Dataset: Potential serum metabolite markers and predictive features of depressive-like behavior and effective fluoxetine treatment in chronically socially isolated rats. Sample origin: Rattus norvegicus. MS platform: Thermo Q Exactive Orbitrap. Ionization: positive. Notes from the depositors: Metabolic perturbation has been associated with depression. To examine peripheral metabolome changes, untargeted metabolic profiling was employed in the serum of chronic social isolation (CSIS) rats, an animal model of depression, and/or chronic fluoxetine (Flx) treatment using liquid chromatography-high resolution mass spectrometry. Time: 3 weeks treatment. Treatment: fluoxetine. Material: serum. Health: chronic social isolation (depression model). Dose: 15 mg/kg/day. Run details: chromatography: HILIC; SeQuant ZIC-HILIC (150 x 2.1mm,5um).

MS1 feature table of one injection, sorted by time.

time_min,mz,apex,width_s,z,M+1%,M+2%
16.37,125.9856,2.9e4,33,-,-,-
16.42,84.0805,9.4e5,53,-,-,-
16.42,60.0445,3.1e5,93,-,-,-
16.42,102.1275,2.0e5,894,-,-,-
16.42,130.1222,1.9e5,10,-,-,-
16.42,292.1968,1.2e5,16,-,-,-
16.42,318.2014,9.0e4,13,-,-,-
16.42,74.0227,8.8e4,13,-,-,-
16.42,142.0859,8.2e4,72,-,-,-
16.42,719.4303,6.4e4,13,-,-,-
16.42,83.0403,4.4e4,59,-,-,-
16.42,226.0115,3.9e4,30,-,-,-
16.42,196.1256,3.4e4,30,-,-,-
16.42,132.0029,3.1e4,53,-,-,-
16.42,202.1221,3.0e4,26,-,-,-
16.42,123.0912,2.9e4,53,-,-,-
16.42,354.3351,2.7e4,23,-,-,-
16.42,145.9850,2.6e4,23,-,-,-
16.42,140.1066,2.6e4,26,-,-,-
16.42,121.0645,2.4e4,26,-,-,-
16.48,523.3409,1.1e6,13,-,-,-
16.48,70.0650,8.3e5,16,1,4,-
16.48,184.1235,7.5e5,16,-,-,-
16.48,359.2376,5.9e5,13,-,-,-
16.48,72.0807,4.4e5,26,-,-,-
16.48,157.1082,3.8e5,13,-,-,-
16.48,371.2114,3.3e5,20,-,-,-
16.48,131.1289,2.7e5,16,-,-,-
16.48,184.1291,2.2e5,16,-,-,-
16.48,138.1050,2.1e5,13,-,-,-
16.48,167.1036,1.8e5,13,-,-,-
16.48,122.0841,1.6e5,23,-,-,-
16.48,179.0894,1.4e5,16,-,-,-
16.48,275.0428,1.4e5,16,-,-,-
16.48,857.1244,1.1e5,16,-,-,-
16.48,115.0864,9.3e4,16,-,-,-
16.48,133.0969,8.7e4,20,-,-,-
16.48,207.1085,8.7e4,16,-,-,-
16.48,403.1488,8.4e4,16,-,-,-
16.48,213.0744,5.0e4,20,-,-,-
